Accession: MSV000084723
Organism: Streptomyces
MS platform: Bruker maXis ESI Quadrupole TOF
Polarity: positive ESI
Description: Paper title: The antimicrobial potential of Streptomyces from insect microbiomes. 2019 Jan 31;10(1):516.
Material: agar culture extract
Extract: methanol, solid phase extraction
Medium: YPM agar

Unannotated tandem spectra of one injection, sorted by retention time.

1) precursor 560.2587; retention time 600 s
mass = [556.246, 560.261];
RelativeIntensity = [1, 100];

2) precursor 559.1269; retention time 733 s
mass = [207.033, 216.942, 223.064, 224.065, 266.999, 267.999, 268.997, 281.052, 282.051, 355.067, 356.068, 357.065, 358.069, 559.129];
RelativeIntensity = [9, 9, 6, 6, 11, 6, 6, 6, 7, 7, 11, 6, 5, 100];

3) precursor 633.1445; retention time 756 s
mass = [158.967, 200.954, 207.036, 209.036, 223.064, 224.065, 225.063, 266.999, 268.996, 281.050, 282.049, 341.020, 343.013, 355.069, 356.069, 357.067, 633.148];
RelativeIntensity = [7, 5, 5, 4, 9, 5, 8, 13, 7, 7, 7, 8, 7, 13, 11, 12, 100];

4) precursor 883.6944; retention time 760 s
mass = [200.953, 226.954, 783.687, 881.705, 883.702];
RelativeIntensity = [6, 7, 4, 25, 100];

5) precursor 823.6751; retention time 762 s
mass = [200.953, 226.954, 823.682];
RelativeIntensity = [4, 4, 100];

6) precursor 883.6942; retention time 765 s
mass = [158.965, 200.953, 226.952, 881.705, 883.700];
RelativeIntensity = [6, 5, 5, 32, 100];

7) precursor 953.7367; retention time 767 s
mass = [158.964, 200.953, 226.952, 953.744];
RelativeIntensity = [6, 6, 4, 100];

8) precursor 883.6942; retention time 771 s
mass = [158.964, 200.953, 226.951, 301.214, 336.929, 411.187, 863.802, 881.704, 883.700];
RelativeIntensity = [3, 6, 3, 3, 3, 5, 3, 43, 100];

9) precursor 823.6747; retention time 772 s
mass = [200.953, 769.667, 823.681];
RelativeIntensity = [3, 2, 100];

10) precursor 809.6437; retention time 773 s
mass = [193.053, 200.954, 445.333, 446.337, 697.615, 698.619, 699.617];
RelativeIntensity = [61, 58, 67, 100, 51, 74, 79];

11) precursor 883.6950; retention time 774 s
mass = [158.967, 174.957, 200.953, 226.953, 336.922, 772.673, 881.704, 883.701];
RelativeIntensity = [3, 4, 5, 3, 3, 3, 41, 100];

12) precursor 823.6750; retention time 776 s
mass = [183.014, 352.916, 771.672, 823.681];
RelativeIntensity = [2, 2, 2, 100];

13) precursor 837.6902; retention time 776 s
mass = [226.953, 783.688, 784.689, 785.691, 786.692, 787.692, 837.697];
RelativeIntensity = [3, 14, 14, 12, 3, 2, 100];

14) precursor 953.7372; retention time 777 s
mass = [158.969, 200.953, 226.954, 297.298, 311.313, 315.308, 529.426, 953.745];
RelativeIntensity = [3, 4, 3, 4, 3, 3, 3, 100];

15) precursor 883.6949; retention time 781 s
mass = [226.952, 413.266, 529.423, 531.425, 772.670, 783.697, 881.610, 881.705, 883.700];
RelativeIntensity = [4, 5, 2, 3, 3, 4, 6, 41, 100];

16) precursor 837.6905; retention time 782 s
mass = [179.002, 226.952, 413.267, 783.688, 784.690, 785.692, 786.690, 787.696, 837.695];
RelativeIntensity = [2, 2, 2, 15, 18, 11, 6, 2, 100];

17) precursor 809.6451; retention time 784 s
mass = [189.019, 200.955, 301.142, 302.144, 336.929, 413.265, 414.269, 415.270, 445.332, 462.330, 769.674, 770.673, 771.673];
RelativeIntensity = [6, 9, 14, 7, 7, 90, 100, 28, 9, 6, 5, 13, 10];

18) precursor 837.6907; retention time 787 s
mass = [158.966, 179.003, 226.952, 783.688, 784.689, 785.692, 786.692, 787.684, 837.698];
RelativeIntensity = [1, 1, 2, 14, 14, 10, 6, 1, 100];

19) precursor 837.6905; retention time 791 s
mass = [179.002, 180.001, 200.954, 226.951, 362.923, 783.687, 784.691, 785.693, 786.692, 787.693, 837.696];
RelativeIntensity = [1, 1, 1, 1, 1, 18, 16, 11, 6, 2, 100];

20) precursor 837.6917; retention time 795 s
mass = [179.003, 200.952, 226.951, 783.689, 783.765, 783.849, 784.690, 785.690, 786.694, 787.692, 837.697];
RelativeIntensity = [2, 1, 3, 15, 1, 1, 16, 10, 4, 2, 100];

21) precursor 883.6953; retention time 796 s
mass = [200.952, 226.951, 329.240, 439.218, 783.695, 881.704, 883.702];
RelativeIntensity = [6, 3, 3, 4, 3, 62, 100];

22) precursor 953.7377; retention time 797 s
mass = [158.965, 200.954, 226.952, 277.146, 297.295, 298.301, 311.312, 329.242, 431.281, 439.217, 445.331, 549.195, 698.617, 951.729, 953.746];
RelativeIntensity = [5, 6, 4, 3, 5, 3, 3, 4, 3, 5, 4, 5, 3, 3, 100];

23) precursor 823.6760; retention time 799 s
mass = [179.005, 200.952, 216.946, 242.941, 310.931, 352.916, 413.218, 436.894, 439.217, 481.209, 519.385, 549.194, 769.672, 770.672, 771.671, 772.677, 823.681];
RelativeIntensity = [1, 1, 1, 1, 1, 1, 1, 1, 1, 1, 1, 1, 1, 2, 1, 1, 100];

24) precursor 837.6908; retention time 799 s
mass = [179.002, 190.940, 200.955, 216.940, 226.953, 326.917, 329.244, 330.247, 362.924, 565.183, 783.690, 783.779, 784.692, 785.691, 786.690, 787.691, 837.696];
RelativeIntensity = [1, 1, 1, 1, 1, 1, 2, 1, 1, 1, 12, 1, 15, 11, 5, 1, 100];

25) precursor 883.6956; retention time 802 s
mass = [200.953, 226.952, 520.393, 772.678, 783.697, 881.705, 883.701];
RelativeIntensity = [7, 4, 3, 3, 3, 60, 100];

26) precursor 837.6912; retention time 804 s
mass = [158.967, 179.001, 226.952, 783.689, 784.691, 785.691, 786.692, 837.697];
RelativeIntensity = [1, 1, 2, 14, 19, 12, 5, 100];

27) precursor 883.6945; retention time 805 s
mass = [200.953, 226.952, 277.149, 529.427, 599.498, 772.670, 783.691, 810.672, 881.704, 883.701];
RelativeIntensity = [5, 3, 4, 3, 2, 3, 5, 2, 53, 100];

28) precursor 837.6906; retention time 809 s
mass = [158.967, 179.003, 226.952, 263.093, 783.688, 784.692, 785.690, 786.692, 787.693, 837.696];
RelativeIntensity = [1, 1, 1, 1, 13, 15, 9, 6, 1, 100];

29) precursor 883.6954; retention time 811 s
mass = [193.052, 200.954, 226.951, 310.930, 519.387, 599.502, 771.669, 783.687, 880.715, 881.705, 883.701];
RelativeIntensity = [2, 3, 2, 2, 3, 2, 3, 3, 2, 45, 100];

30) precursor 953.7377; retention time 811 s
mass = [158.966, 179.003, 193.055, 200.953, 226.954, 267.033, 297.298, 298.301, 311.314, 529.427, 531.430, 603.479, 951.832, 953.743];
RelativeIntensity = [2, 3, 2, 2, 3, 2, 4, 3, 2, 3, 2, 2, 1, 100];

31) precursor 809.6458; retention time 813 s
mass = [179.003, 193.054, 195.053, 200.953, 445.335, 446.334, 447.333, 462.328, 467.121, 697.615, 698.615, 699.618, 715.626, 716.627, 769.673, 770.673, 771.676];
RelativeIntensity = [54, 100, 36, 81, 64, 59, 45, 46, 46, 84, 84, 70, 37, 51, 87, 67, 57];

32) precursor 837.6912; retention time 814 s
mass = [226.952, 783.688, 784.692, 785.692, 786.693, 787.694, 837.696];
RelativeIntensity = [1, 17, 22, 13, 6, 3, 100];

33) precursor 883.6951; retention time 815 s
mass = [158.966, 200.953, 226.952, 267.107, 520.397, 771.668, 783.688, 881.703, 883.700];
RelativeIntensity = [2, 3, 6, 3, 2, 2, 4, 46, 100];

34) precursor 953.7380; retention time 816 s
mass = [179.002, 193.017, 193.054, 200.953, 297.298, 311.314, 315.308, 316.313, 410.891, 445.336, 529.427, 530.434, 531.431, 548.433, 950.828, 951.730, 951.826, 953.745];
RelativeIntensity = [2, 2, 2, 2, 4, 2, 3, 2, 3, 2, 2, 2, 2, 2, 2, 2, 2, 100];

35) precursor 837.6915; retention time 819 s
mass = [158.966, 174.955, 226.954, 532.405, 783.689, 784.691, 785.690, 786.691, 837.697];
RelativeIntensity = [2, 1, 1, 1, 16, 16, 13, 5, 100];

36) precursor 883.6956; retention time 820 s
mass = [226.952, 519.388, 530.427, 599.503, 771.665, 772.673, 783.688, 880.702, 881.705, 883.701];
RelativeIntensity = [3, 3, 2, 2, 2, 2, 5, 2, 52, 100];

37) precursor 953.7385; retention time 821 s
mass = [158.967, 179.004, 193.055, 200.953, 226.953, 253.020, 277.149, 297.299, 298.299, 311.312, 431.290, 445.334, 529.427, 530.432, 548.448, 771.667, 949.826, 950.734, 950.824, 953.744];
RelativeIntensity = [4, 2, 2, 2, 3, 2, 2, 4, 2, 5, 2, 2, 4, 3, 2, 2, 2, 2, 2, 100];

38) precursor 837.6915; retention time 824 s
mass = [179.003, 181.003, 200.953, 216.941, 226.952, 532.409, 783.687, 784.692, 785.690, 786.692, 787.691, 837.696];
RelativeIntensity = [2, 1, 1, 1, 1, 1, 14, 17, 13, 5, 2, 100];

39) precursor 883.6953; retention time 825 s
mass = [200.954, 226.955, 435.294, 519.389, 529.422, 770.676, 783.690, 810.666, 881.703, 883.701];
RelativeIntensity = [3, 3, 3, 3, 2, 2, 3, 3, 46, 100];

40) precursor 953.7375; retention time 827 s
mass = [158.967, 179.002, 193.055, 200.954, 226.954, 267.036, 297.297, 311.312, 381.390, 445.335, 529.425, 530.429, 547.435, 603.487, 698.626, 949.826, 953.744];
RelativeIntensity = [3, 2, 3, 2, 3, 3, 5, 3, 2, 2, 3, 2, 2, 2, 1, 2, 100];

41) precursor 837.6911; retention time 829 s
mass = [200.953, 226.951, 783.687, 784.692, 785.690, 786.691, 787.694, 799.706, 837.696];
RelativeIntensity = [1, 2, 16, 19, 13, 5, 3, 1, 100];

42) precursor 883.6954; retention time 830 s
mass = [158.968, 200.953, 226.951, 445.333, 599.495, 771.669, 772.671, 773.679, 783.694, 881.704, 883.701];
RelativeIntensity = [2, 3, 3, 2, 2, 2, 2, 2, 2, 49, 100];

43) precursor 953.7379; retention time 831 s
mass = [158.966, 179.005, 193.054, 200.954, 226.953, 267.032, 277.148, 297.295, 299.294, 311.312, 312.314, 431.283, 445.330, 529.427, 603.479, 699.615, 953.744];
RelativeIntensity = [1, 3, 3, 4, 4, 3, 2, 6, 2, 3, 2, 2, 2, 2, 2, 2, 100];

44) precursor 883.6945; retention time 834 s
mass = [158.966, 183.019, 200.952, 226.951, 267.105, 445.331, 771.665, 772.670, 783.689, 881.703, 881.987, 883.701];
RelativeIntensity = [3, 2, 4, 3, 2, 2, 4, 4, 3, 55, 2, 100];

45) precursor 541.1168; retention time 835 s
mass = [147.068, 148.070, 149.064, 200.953, 207.034, 221.085, 222.085, 224.064, 281.051, 282.052, 283.048, 284.050, 299.062, 300.062, 326.965, 327.966, 328.962, 342.019, 415.035, 416.037, 417.034, 541.120];
RelativeIntensity = [6, 2, 2, 5, 3, 3, 1, 1, 19, 12, 14, 2, 3, 2, 3, 3, 5, 2, 2, 2, 2, 100];

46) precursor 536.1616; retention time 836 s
mass = [147.068, 148.068, 149.047, 207.033, 221.085, 222.085, 223.064, 265.020, 281.051, 282.052, 283.050, 299.062, 300.062, 301.061, 326.965, 327.966, 328.965, 341.018, 342.017, 344.976, 415.036, 416.036];
RelativeIntensity = [25, 3, 3, 8, 9, 4, 3, 5, 100, 27, 12, 13, 4, 3, 24, 8, 4, 10, 4, 4, 11, 5];

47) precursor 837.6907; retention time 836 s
mass = [179.003, 226.952, 282.048, 783.688, 784.692, 785.690, 785.827, 786.690, 787.695, 837.696];
RelativeIntensity = [1, 1, 1, 16, 20, 12, 1, 5, 2, 100];

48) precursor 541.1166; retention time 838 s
mass = [147.069, 148.070, 149.067, 190.943, 200.954, 209.029, 221.086, 281.051, 282.053, 283.050, 284.050, 285.048, 300.062, 326.967, 327.968, 328.962, 341.018, 342.018, 416.036, 417.036, 418.032, 541.120];
RelativeIntensity = [7, 3, 3, 2, 15, 2, 3, 17, 13, 10, 3, 2, 2, 4, 3, 4, 2, 2, 3, 3, 2, 100];

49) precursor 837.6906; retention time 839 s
mass = [179.002, 200.954, 207.034, 221.086, 226.952, 266.999, 281.051, 282.050, 342.018, 343.015, 355.071, 356.070, 357.068, 415.032, 531.410, 783.688, 784.691, 785.691, 786.694, 787.690, 837.696];
RelativeIntensity = [1, 2, 1, 2, 1, 1, 2, 2, 1, 1, 2, 2, 2, 1, 1, 18, 21, 11, 6, 2, 100];

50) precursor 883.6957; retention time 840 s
mass = [158.966, 183.013, 200.955, 226.954, 341.132, 771.671, 772.673, 773.682, 783.692, 869.379, 880.710, 881.704, 883.701];
RelativeIntensity = [3, 2, 2, 4, 2, 3, 2, 2, 3, 2, 3, 61, 100];

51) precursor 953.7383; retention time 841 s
mass = [179.005, 200.953, 226.952, 277.148, 297.297, 298.301, 311.314, 315.308, 329.326, 381.390, 445.334, 529.427, 530.427, 531.429, 602.487, 949.822, 953.744];
RelativeIntensity = [2, 5, 5, 3, 5, 3, 3, 3, 3, 2, 2, 3, 4, 3, 2, 2, 100];

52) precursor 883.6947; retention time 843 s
mass = [200.953, 226.953, 478.876, 519.389, 520.389, 770.678, 771.672, 772.672, 783.686, 881.704, 883.702];
RelativeIntensity = [2, 3, 2, 3, 2, 2, 2, 2, 3, 59, 100];

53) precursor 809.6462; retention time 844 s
mass = [158.968, 179.003, 193.016, 193.056, 200.955, 226.950, 445.333, 446.338, 447.342, 698.618, 699.616, 715.629, 769.677, 770.675, 771.674];
RelativeIntensity = [42, 37, 43, 67, 72, 60, 79, 73, 48, 70, 42, 43, 64, 100, 55];

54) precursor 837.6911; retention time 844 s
mass = [179.003, 194.997, 200.953, 221.085, 222.088, 266.999, 281.051, 282.053, 283.050, 341.018, 343.018, 355.069, 356.071, 357.068, 415.033, 416.036, 783.688, 784.691, 785.691, 786.693, 787.693, 837.697];
RelativeIntensity = [1, 1, 1, 3, 2, 1, 3, 1, 1, 1, 1, 3, 2, 2, 1, 1, 16, 20, 13, 6, 1, 100];

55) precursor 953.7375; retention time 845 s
mass = [158.969, 193.054, 226.952, 267.036, 297.298, 298.299, 311.312, 315.309, 381.388, 445.331, 529.426, 530.427, 697.614, 950.825, 951.868, 953.744];
RelativeIntensity = [2, 2, 4, 2, 3, 1, 3, 2, 2, 2, 4, 2, 2, 1, 2, 100];

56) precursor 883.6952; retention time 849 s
mass = [200.953, 226.949, 519.386, 529.424, 625.510, 771.668, 772.672, 773.674, 783.688, 881.704, 883.702];
RelativeIntensity = [2, 2, 2, 2, 2, 2, 4, 2, 3, 47, 100];

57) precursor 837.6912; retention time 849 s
mass = [179.003, 221.086, 226.953, 263.094, 267.000, 281.050, 355.069, 356.069, 357.070, 400.985, 783.689, 784.692, 784.801, 785.693, 786.693, 787.696, 837.698];
RelativeIntensity = [2, 1, 1, 1, 1, 2, 1, 2, 1, 1, 20, 24, 1, 13, 7, 1, 100];

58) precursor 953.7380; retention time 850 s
mass = [179.002, 180.000, 193.053, 226.951, 267.034, 277.147, 297.297, 311.312, 315.307, 329.322, 445.332, 446.332, 529.425, 530.429, 531.425, 601.482, 602.488, 697.614, 698.615, 949.818, 951.811, 953.744];
RelativeIntensity = [2, 2, 2, 3, 1, 2, 5, 5, 2, 2, 3, 2, 4, 2, 2, 2, 2, 2, 1, 2, 2, 100];

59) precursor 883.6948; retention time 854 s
mass = [158.967, 200.953, 226.953, 478.880, 519.384, 520.391, 537.399, 546.871, 771.674, 772.673, 773.676, 774.675, 783.688, 880.703, 881.705, 883.702];
RelativeIntensity = [2, 3, 3, 2, 2, 3, 3, 2, 3, 3, 2, 2, 4, 2, 52, 100];

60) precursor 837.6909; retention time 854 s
mass = [158.968, 179.002, 226.952, 283.046, 783.689, 784.692, 785.691, 786.691, 787.690, 788.697, 837.696];
RelativeIntensity = [1, 1, 1, 1, 20, 18, 20, 6, 1, 1, 100];
